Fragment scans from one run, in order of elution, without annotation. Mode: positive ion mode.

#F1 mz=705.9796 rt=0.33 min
[
    84.9588   14
    311.9391   9
    380.0262   8
    413.9993   10
    449.4309   9
    520.0051   11
    521.4841   8
    582.0074   11
    587.7102   10
    592.5641   9
    602.0205   35
    603.0228   9
    617.9481   11
    622.0322   15
    644.0003   37
    645.9790   13
    685.9788   9
    705.9780   100
]

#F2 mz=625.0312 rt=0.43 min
[
    269.9364   1
    274.9334   1
    289.9427   1
    331.9529   3
    351.9602   2
    393.9704   4
    413.9748   2
    415.9720   3
    455.9865   3
    475.9914   3
    477.9871   5
    478.9880   1
    540.0042   14
    541.0067   4
    558.0146   5
    559.0165   1
    622.0281   100
    623.0309   32
]

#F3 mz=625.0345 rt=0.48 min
[
    287.9494   2
    289.9421   1
    329.9582   2
    331.9538   2
    351.9600   2
    393.9698   5
    413.9751   3
    415.9715   2
    455.9868   5
    457.9836   1
    475.9913   3
    477.9875   6
    478.9843   1
    540.0049   14
    541.0071   5
    558.0146   5
    622.0283   100
    623.0312   32
]

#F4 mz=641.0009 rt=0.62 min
[
    172.0997   19
    235.9545   14
    319.0081   17
    361.9867   19
    373.9577   15
    444.3033   15
    473.8844   15
    476.8363   14
    514.8492   15
    527.1744   15
    552.0098   15
    577.0443   16
    582.0115   22
    602.0204   100
    603.0273   35
    619.9609   35
    622.0205   15
    637.9667   18
]

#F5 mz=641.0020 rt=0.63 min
[
    217.1157   13
    243.0030   15
    243.9430   13
    311.9458   16
    338.9986   14
    359.1064   14
    393.9766   24
    413.3684   11
    428.8055   15
    452.8556   11
    480.9305   12
    499.9813   11
    501.9850   11
    521.9880   12
    582.0192   24
    596.9763   14
    602.0203   100
    603.0435   17
]

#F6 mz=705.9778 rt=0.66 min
[
    186.9639   12
    187.0428   14
    321.8019   11
    406.1406   12
    427.9250   12
    472.8292   14
    477.8530   15
    516.3302   13
    540.0048   15
    568.8641   12
    579.9760   14
    583.2795   12
    602.0199   52
    603.0227   13
    622.0222   15
    644.0090   30
    645.0233   14
    705.9756   100
]

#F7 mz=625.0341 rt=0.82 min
[
    125.9912   2
    269.9376   1
    287.9459   2
    289.9424   2
    331.9542   2
    393.9710   5
    395.9630   1
    413.9749   3
    415.9705   3
    455.9877   4
    475.9924   4
    477.9887   7
    478.9886   2
    540.0047   16
    541.0070   3
    558.0154   5
    622.0282   100
    623.0302   37
]

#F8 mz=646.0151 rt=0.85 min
[
    132.9832   7
    209.0508   7
    226.1006   6
    356.9958   11
    372.9702   9
    379.0808   6
    380.9838   7
    438.9928   6
    445.3935   8
    445.9181   6
    502.7143   7
    514.8130   6
    534.9401   8
    549.2899   6
    554.9092   9
    602.0139   6
    644.0115   100
    646.0150   10
]

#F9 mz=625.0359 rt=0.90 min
[
    245.9366   2
    287.9480   1
    289.9416   1
    329.9568   1
    331.9530   2
    351.9583   2
    393.9708   3
    413.9751   3
    415.9720   2
    455.9887   3
    457.9804   1
    475.9913   4
    477.9882   5
    540.0048   13
    541.0068   4
    558.0162   5
    622.0282   100
    623.0314   30
]

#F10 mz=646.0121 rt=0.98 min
[
    254.9482   6
    267.8205   8
    331.2211   7
    332.2096   7
    349.2401   6
    362.4143   6
    392.9709   6
    430.8251   6
    446.8382   6
    449.4476   6
    474.9541   6
    489.9540   11
    493.3307   7
    515.3773   7
    519.1166   7
    533.2770   9
    602.0117   7
    644.0106   100
]

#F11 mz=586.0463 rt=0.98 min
[
    144.9761   12
    186.9231   11
    228.9256   13
    285.9505   12
    307.8334   13
    341.3564   12
    350.9513   14
    393.9745   13
    411.9790   11
    432.9861   13
    451.6716   11
    455.9958   24
    486.7730   13
    504.9056   12
    558.0143   100
    559.0176   13
    564.1603   12
    586.0504   31
]

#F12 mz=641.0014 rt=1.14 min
[
    99.9970   11
    235.0148   11
    265.0943   11
    297.2347   20
    315.9933   12
    318.9974   12
    332.9564   11
    373.9731   13
    377.2946   12
    463.4086   11
    518.0031   23
    522.0877   15
    540.0005   23
    553.9921   12
    582.0157   15
    602.0221   100
    603.0209   16
    604.0159   12
]

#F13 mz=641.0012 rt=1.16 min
[
    100.9776   13
    227.9279   14
    239.0060   9
    350.9511   11
    372.9573   9
    455.9934   11
    470.3506   11
    518.0071   10
    519.0032   9
    538.0129   9
    541.0067   9
    542.0150   11
    562.0188   12
    582.0135   9
    602.0190   100
    602.0873   9
    603.0249   16
    637.9670   9
]

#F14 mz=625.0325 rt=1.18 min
[
    269.9366   2
    289.9424   2
    329.9563   1
    331.9531   2
    351.9574   2
    393.9705   4
    413.9746   3
    415.9703   3
    455.9851   3
    475.9920   4
    477.9877   6
    478.9908   1
    540.0046   14
    541.0078   5
    558.0140   4
    559.0186   1
    622.0282   100
    623.0304   32
]

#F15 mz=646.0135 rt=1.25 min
[
    138.0396   8
    225.9391   10
    328.0480   7
    334.8636   9
    344.7993   10
    364.7866   7
    454.0067   10
    482.8242   7
    498.3729   10
    503.1734   11
    519.2794   7
    519.9909   8
    526.3345   9
    541.0917   8
    565.8754   11
    582.7413   8
    589.7164   9
    644.0071   100
]

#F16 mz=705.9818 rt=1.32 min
[
    84.9587   26
    86.0950   16
    88.0784   13
    88.0970   12
    353.1745   13
    431.9564   13
    438.8929   11
    517.3785   14
    539.9939   14
    587.0738   13
    601.8972   13
    602.0201   53
    634.4448   12
    636.8659   11
    644.0066   52
    645.0074   11
    687.9926   11
    705.9759   100
]

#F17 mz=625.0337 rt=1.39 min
[
    269.9374   1
    287.9467   1
    289.9411   2
    331.9536   3
    351.9590   2
    393.9693   5
    413.9767   3
    415.9716   3
    455.9852   4
    457.9807   1
    475.9922   4
    477.9875   6
    540.0053   13
    541.0063   4
    558.0149   5
    559.0159   2
    622.0281   100
    623.0309   33
]

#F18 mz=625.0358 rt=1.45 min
[
    125.9913   1
    269.9361   2
    287.9466   1
    289.9444   2
    331.9535   3
    351.9589   2
    393.9699   4
    413.9759   3
    415.9702   3
    455.9855   4
    475.9913   5
    477.9873   7
    540.0047   16
    541.0059   5
    558.0157   5
    559.0179   2
    622.0283   100
    623.0309   35
]

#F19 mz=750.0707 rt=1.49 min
[
    129.0529   100
    172.0972   11
    214.0390   11
    389.0121   11
    478.0180   11
    516.3301   10
    532.8685   11
    582.0347   17
    602.0145   15
    622.0244   24
    651.9208   11
    677.9744   15
    705.9761   41
    709.9214   29
    716.7533   11
    723.9913   15
    729.9346   11
    747.9520   11
]

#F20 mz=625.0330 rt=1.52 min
[
    125.9921   1
    269.9372   1
    287.9471   1
    289.9419   2
    331.9545   3
    351.9593   1
    393.9695   4
    413.9758   3
    415.9712   3
    455.9869   3
    475.9921   4
    477.9890   6
    540.0054   14
    541.0086   3
    558.0143   5
    559.0190   1
    622.0281   100
    623.0307   32
]

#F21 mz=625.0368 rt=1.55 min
[
    245.9375   1
    269.9367   1
    289.9419   2
    331.9540   2
    351.9583   1
    353.9549   2
    393.9695   4
    413.9756   2
    415.9727   2
    455.9846   3
    475.9930   3
    477.9874   5
    478.9886   1
    540.0054   11
    541.0069   3
    558.0151   6
    622.0281   100
    623.0308   33
]

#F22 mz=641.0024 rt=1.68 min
[
    97.1017   18
    183.9585   15
    292.9448   15
    311.9387   20
    354.1729   16
    362.9747   17
    381.9469   18
    413.9667   18
    437.9771   14
    454.8164   17
    472.0209   15
    479.9890   16
    518.0028   20
    528.9425   16
    533.1162   15
    602.0182   100
    603.0277   47
    619.9519   14
]

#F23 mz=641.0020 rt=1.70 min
[
    186.9624   18
    244.9221   22
    250.0043   18
    295.2023   20
    338.9912   19
    359.2420   18
    368.9001   21
    399.0042   23
    400.8108   23
    408.8415   20
    435.9721   20
    483.3271   18
    518.0060   18
    574.2302   18
    576.8439   21
    582.0034   25
    602.0214   100
    603.0209   63
]

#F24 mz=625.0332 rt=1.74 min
[
    274.9313   1
    289.9430   2
    331.9530   3
    351.9590   2
    393.9694   6
    413.9760   3
    415.9711   2
    455.9866   3
    457.9820   2
    475.9920   4
    477.9876   6
    478.9910   1
    540.0046   14
    541.0081   4
    558.0146   4
    559.0153   1
    622.0283   100
    623.0311   34
]

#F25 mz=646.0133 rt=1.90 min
[
    205.0145   6
    268.9832   7
    275.9470   6
    356.8531   6
    358.9786   7
    422.9997   8
    453.1686   7
    465.1180   11
    466.4868   7
    468.1672   8
    519.1710   6
    520.9392   6
    521.9879   6
    522.9423   7
    535.5060   7
    584.0574   8
    603.0344   6
    644.0099   100
]

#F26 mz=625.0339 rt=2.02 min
[
    125.9913   2
    287.9472   2
    289.9430   2
    331.9532   3
    351.9609   2
    393.9698   4
    413.9763   3
    415.9709   3
    455.9861   4
    457.9831   1
    475.9925   4
    477.9881   8
    478.9900   2
    540.0043   17
    541.0061   5
    558.0160   7
    622.0287   100
    623.0308   33
]

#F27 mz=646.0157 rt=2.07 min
[
    148.1001   8
    169.0644   7
    172.0998   9
    419.9510   8
    421.2965   8
    454.5030   9
    455.8816   7
    482.9514   8
    488.9821   7
    538.0074   8
    544.1165   7
    556.1050   7
    559.2977   7
    561.7265   7
    574.2399   9
    592.7191   7
    622.0225   13
    644.0107   100
]

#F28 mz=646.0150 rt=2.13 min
[
    280.8533   9
    345.1985   8
    359.2497   8
    422.9590   9
    436.2939   9
    443.8595   10
    466.8778   12
    491.8615   9
    507.3076   9
    510.0878   11
    533.8282   9
    538.7224   10
    574.7498   10
    586.7467   13
    605.7473   9
    622.0414   13
    631.9889   9
    644.0085   100
]

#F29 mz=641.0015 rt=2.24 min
[
    265.0005   12
    275.9140   10
    289.9484   10
    291.9594   13
    308.9298   10
    339.2292   15
    376.2952   10
    449.3212   13
    455.9894   15
    517.9958   16
    519.9978   11
    540.0016   16
    581.9980   23
    583.0172   12
    596.4080   13
    602.0193   100
    603.0189   39
    622.0322   22
]

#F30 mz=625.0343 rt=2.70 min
[
    289.9429   2
    290.9270   2
    329.9572   1
    331.9544   3
    351.9615   3
    353.9528   2
    393.9679   5
    413.9768   3
    415.9720   3
    455.9861   5
    475.9915   5
    477.9880   7
    478.9867   2
    540.0056   14
    541.0070   4
    558.0139   6
    622.0283   100
    623.0306   36
]

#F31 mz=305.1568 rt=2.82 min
[
    101.0614   12
    109.1002   13
    111.9785   17
    115.0072   12
    121.0153   13
    129.0532   12
    135.0084   13
    157.0604   14
    157.9586   14
    167.0179   16
    182.8868   11
    190.0648   13
    191.0693   12
    225.9721   13
    248.8864   12
    288.9065   12
    303.1437   14
    305.1564   100
]

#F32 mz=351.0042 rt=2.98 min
[
    83.0600   9
    98.9739   9
    130.8891   8
    140.9942   9
    171.0347   8
    208.9791   8
    220.9053   8
    233.1716   9
    233.8551   8
    246.9863   10
    247.9347   8
    255.0784   8
    262.8721   8
    280.9499   7
    284.8859   7
    285.8901   8
    293.0100   12
    349.1816   100
]

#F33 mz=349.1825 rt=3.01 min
[
    100.9687   7
    100.9876   6
    145.0204   6
    163.0465   8
    203.9059   6
    204.9690   7
    207.1523   6
    213.0193   7
    235.0850   7
    250.9609   6
    252.9491   9
    275.3397   8
    300.9311   9
    306.9133   10
    316.2092   7
    318.0573   8
    347.1731   8
    349.1818   100
]

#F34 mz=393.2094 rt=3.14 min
[
    124.0901   7
    128.9674   7
    149.0217   15
    153.0033   7
    159.0075   9
    173.1107   8
    257.1035   7
    259.1559   6
    278.9873   7
    297.9883   7
    300.0042   7
    306.9898   6
    307.1294   7
    311.1659   9
    329.1784   7
    347.1875   12
    373.9549   9
    393.2092   100
]

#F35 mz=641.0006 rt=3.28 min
[
    126.0936   14
    172.0976   33
    186.1195   16
    287.0781   15
    313.1973   16
    356.9924   16
    401.3788   13
    405.0036   14
    409.1074   15
    415.9659   18
    516.9585   17
    520.0009   24
    562.0187   14
    570.2640   15
    583.0013   13
    602.0218   100
    603.0198   19
    622.0320   18
]

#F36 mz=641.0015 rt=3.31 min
[
    171.9590   12
    194.0573   14
    248.0122   12
    253.1262   14
    290.0128   11
    292.9182   13
    296.9848   11
    427.4604   13
    435.9451   12
    462.8869   11
    498.8129   13
    510.0519   13
    539.9996   12
    582.0159   13
    602.0245   100
    603.0240   14
    617.9658   11
    622.0312   11
]

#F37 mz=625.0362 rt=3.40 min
[
    289.9435   3
    291.9368   2
    309.9501   2
    329.9578   2
    331.9527   3
    351.9597   3
    393.9691   5
    413.9761   3
    415.9721   3
    455.9850   4
    475.9923   5
    477.9872   6
    478.9885   2
    540.0051   15
    541.0067   4
    558.0142   6
    622.0280   100
    623.0305   34
]

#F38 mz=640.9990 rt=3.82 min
[
    87.0441   12
    267.0501   13
    270.0083   10
    274.9375   11
    290.9006   11
    368.9538   14
    371.9577   12
    392.3960   10
    436.9757   12
    454.9062   11
    455.9978   13
    485.4803   12
    518.0199   20
    539.9986   14
    572.5168   13
    598.9651   14
    602.0219   100
    603.0305   14
]

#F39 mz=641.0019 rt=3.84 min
[
    220.0198   12
    294.9840   13
    307.0006   15
    319.0120   12
    359.2423   16
    373.9673   12
    396.9500   13
    460.9814   12
    486.2910   13
    516.8636   12
    527.0928   14
    544.7057   13
    602.0222   100
    603.0258   24
    604.0148   16
    619.9898   12
    622.0370   13
    637.5692   12
]

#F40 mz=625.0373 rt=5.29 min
[
    289.9417   2
    331.9520   3
    351.9614   2
    393.9696   4
    413.9763   3
    415.9720   3
    455.9854   4
    457.9810   2
    475.9909   4
    477.0021   2
    477.9869   6
    478.9894   2
    540.0052   15
    541.0072   3
    558.0137   5
    559.0189   1
    622.0289   100
    623.0314   35
]

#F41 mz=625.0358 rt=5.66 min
[
    289.9432   2
    290.9264   2
    331.9538   3
    351.9594   2
    373.9641   2
    393.9702   5
    413.9765   3
    415.9727   4
    455.9873   4
    457.9808   2
    475.9946   4
    477.9871   10
    540.0052   16
    541.0069   4
    558.0144   5
    559.0176   2
    622.0286   100
    623.0319   37
]

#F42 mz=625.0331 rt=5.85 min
[
    245.9370   1
    274.9296   1
    289.9429   2
    331.9514   3
    351.9610   2
    373.9635   2
    393.9712   5
    413.9760   3
    415.9718   3
    455.9869   4
    475.9914   4
    477.9881   6
    540.0051   17
    541.0085   3
    558.0173   5
    559.0176   2
    622.0285   100
    623.0302   32
]

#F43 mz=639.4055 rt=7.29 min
[
    155.0143   8
    161.0221   8
    172.0953   9
    174.8811   9
    210.0874   11
    273.9461   9
    291.9868   10
    314.8359   8
    381.1826   10
    386.8904   8
    388.0880   8
    390.0052   9
    405.0401   10
    415.1935   8
    477.2064   9
    507.0487   11
    572.2605   8
    639.4055   100
]

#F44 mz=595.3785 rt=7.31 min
[
    128.9541   8
    134.9972   9
    138.9059   7
    164.9334   6
    249.0125   6
    293.8246   5
    301.1352   11
    325.9709   7
    346.8671   8
    355.0460   5
    375.8719   5
    379.2289   7
    421.0076   8
    451.0361   7
    493.6543   5
    495.8875   5
    499.1514   7
    595.3805   100
]

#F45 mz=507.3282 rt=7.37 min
[
    112.9296   17
    144.0396   10
    177.0146   10
    193.8914   10
    206.9581   12
    224.9397   11
    229.0193   10
    229.0795   10
    266.9107   10
    277.9890   12
    317.8203   10
    319.2255   10
    324.2251   12
    326.1431   11
    375.7600   12
    388.3308   11
    505.3713   11
    507.3285   100
]

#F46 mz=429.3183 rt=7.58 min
[
    96.9237   9
    125.9911   8
    132.9949   9
    140.9891   10
    160.9792   10
    188.0423   9
    201.0066   9
    203.0299   8
    255.0280   9
    264.9330   8
    304.1719   8
    309.0526   9
    311.2963   11
    312.2960   8
    314.9770   8
    331.1711   8
    386.1751   8
    429.3177   100
]

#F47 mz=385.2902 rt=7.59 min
[
    144.9788   11
    160.1303   9
    185.1310   9
    186.9914   9
    192.8408   8
    201.8656   9
    214.9070   10
    228.9681   14
    229.9198   8
    230.0102   9
    251.2196   9
    256.8887   9
    287.2603   8
    324.3191   15
    330.1768   11
    355.9530   9
    383.1259   11
    385.2914   100
]

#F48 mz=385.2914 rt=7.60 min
[
    82.0411   11
    107.0871   11
    117.0720   14
    144.0872   11
    152.9739   12
    175.1124   17
    179.0093   13
    198.9037   14
    210.1306   11
    252.0869   12
    284.1250   15
    287.8672   11
    305.9323   12
    318.8809   12
    323.2305   12
    324.3229   15
    335.9531   12
    385.2914   100
]

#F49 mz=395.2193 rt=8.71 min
[
    116.9722   46
    116.9840   43
    130.9992   46
    142.9994   38
    153.0207   41
    156.9794   42
    158.9948   35
    167.0386   38
    170.9953   63
    172.9910   32
    173.0109   89
    174.9904   100
    176.9859   32
    184.9869   65
    185.0089   45
    186.9787   33
    189.0068   58
    199.0249   27
]

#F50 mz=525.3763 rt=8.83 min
[
    156.9460   5
    166.0945   6
    167.0388   6
    169.0464   7
    171.0349   5
    185.0119   6
    196.9318   6
    215.0527   7
    244.1359   7
    264.9038   6
    275.0630   6
    284.8157   5
    303.0355   5
    358.2861   8
    442.2112   5
    479.4107   6
    522.5828   12
    525.3745   100
]

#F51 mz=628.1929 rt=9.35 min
[
    149.0453   21
    167.0531   18
    223.0644   78
    224.0621   32
    225.0439   40
    266.9984   22
    281.0523   39
    283.0461   16
    285.0096   41
    299.0612   59
    301.0526   20
    341.0182   19
    355.0688   100
    356.0720   40
    357.0648   27
    359.0280   22
    360.0289   17
    361.0208   14
]

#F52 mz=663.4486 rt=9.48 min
[
    128.9608   11
    180.8789   12
    180.9003   10
    260.8330   9
    301.0143   11
    374.1276   12
    383.1404   12
    439.2035   31
    440.1964   11
    495.2676   100
    496.2686   40
    497.2759   21
    551.3277   57
    552.3282   39
    607.3912   54
    608.3927   20
    661.4539   17
    663.4565   19
]

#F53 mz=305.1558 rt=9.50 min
[
    80.0491   10
    119.0840   13
    141.0250   11
    145.0793   12
    158.1013   11
    162.9019   16
    164.1273   14
    171.1415   10
    180.9135   11
    187.1027   13
    200.0014   12
    208.8588   11
    215.0671   14
    242.9537   15
    260.1459   15
    264.1050   12
    290.0976   13
    305.1541   100
]

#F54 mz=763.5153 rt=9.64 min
[
    99.0926   17
    100.0886   15
    101.0705   100
    156.0257   9
    158.9623   11
    170.0222   11
    184.8947   10
    261.0861   11
    267.0013   13
    284.8172   23
    286.8153   11
    405.7481   9
    509.1812   9
    536.0032   9
    608.6230   11
    641.4202   9
    664.3206   14
    715.3596   11
]

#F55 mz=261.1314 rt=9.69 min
[
    108.0458   10
    117.9642   12
    119.0594   12
    136.0881   11
    157.0780   11
    162.0999   20
    172.1077   11
    180.1121   12
    182.0759   10
    192.8780   10
    201.1151   11
    202.1298   12
    204.0939   10
    217.1334   11
    219.8724   11
    220.1791   12
    259.1211   13
    261.1304   100
]

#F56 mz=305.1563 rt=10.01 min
[
    98.9225   10
    111.9323   6
    117.9642   8
    121.0985   8
    148.0880   8
    166.1225   7
    167.9701   7
    173.9986   6
    174.1088   7
    203.1401   7
    204.1757   7
    219.1919   6
    249.1313   8
    251.1374   6
    278.3136   9
    303.1409   9
    303.2533   6
    305.1569   100
]

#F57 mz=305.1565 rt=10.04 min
[
    121.1029   7
    131.9101   8
    151.0373   8
    160.0747   7
    173.1080   7
    184.0772   8
    188.0938   7
    192.8709   7
    195.1028   7
    203.1202   7
    206.1092   8
    207.0922   8
    208.1149   6
    213.8907   7
    262.1605   6
    286.1490   8
    303.1396   12
    305.1557   100
]

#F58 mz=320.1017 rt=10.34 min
[
    133.0911   23
    134.0986   9
    143.0712   8
    173.0951   9
    176.1441   38
    177.1458   9
    219.0566   12
    223.1391   9
    225.0886   8
    232.1043   9
    238.1224   10
    252.1142   100
    253.1186   14
    254.1117   27
    274.0153   8
    277.1143   8
    278.1081   9
    318.1591   8
]

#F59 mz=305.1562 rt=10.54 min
[
    107.0623   6
    108.0519   8
    113.0584   6
    147.0857   7
    164.0662   6
    171.0114   7
    181.0151   7
    181.0873   6
    187.0456   7
    197.0879   6
    209.1488   8
    223.1302   6
    234.1168   7
    244.1420   6
    254.9008   6
    262.1217   7
    303.1382   21
    305.1560   100
]

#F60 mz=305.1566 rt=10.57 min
[
    113.0626   11
    124.0924   10
    133.9342   11
    134.0677   9
    149.0695   9
    192.8765   8
    206.1949   8
    216.0537   9
    221.1123   9
    247.1521   11
    248.1487   10
    252.1372   9
    266.0926   9
    275.1782   12
    289.2009   8
    303.1406   34
    303.2405   8
    305.1571   100
]

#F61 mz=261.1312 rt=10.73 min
[
    121.0680   15
    146.0856   12
    148.0688   12
    162.1290   13
    164.0783   13
    175.0888   17
    184.0909   13
    186.0927   11
    187.1218   12
    192.1098   11
    200.0859   15
    202.0989   17
    212.8861   13
    218.1313   11
    233.0990   11
    245.8880   15
    253.8862   11
    261.1308   100
]

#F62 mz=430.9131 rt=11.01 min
[
    90.9774   74
    126.1027   10
    156.9474   10
    158.9648   100
    187.0702   11
    196.1096   9
    226.9516   77
    227.9554   11
    245.0781   9
    248.1378   11
    270.0619   16
    284.0513   9
    297.1154   11
    312.2998   9
    330.9467   9
    374.2584   9
    386.1946   10
    429.2321   20
]

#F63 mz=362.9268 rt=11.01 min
[
    90.9782   68
    107.0501   14
    130.8620   11
    156.0159   12
    158.0214   10
    158.9660   100
    174.1090   12
    185.0715   12
    226.9513   51
    242.0420   10
    249.0280   10
    258.1200   14
    264.0600   10
    268.0878   11
    316.3051   12
    323.1531   10
    335.2320   12
    361.2012   10
]

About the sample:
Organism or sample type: Rattus norvegicus
Acquired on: maXis
Sample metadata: a blank or control run
Method: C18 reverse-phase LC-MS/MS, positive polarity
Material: feces
Data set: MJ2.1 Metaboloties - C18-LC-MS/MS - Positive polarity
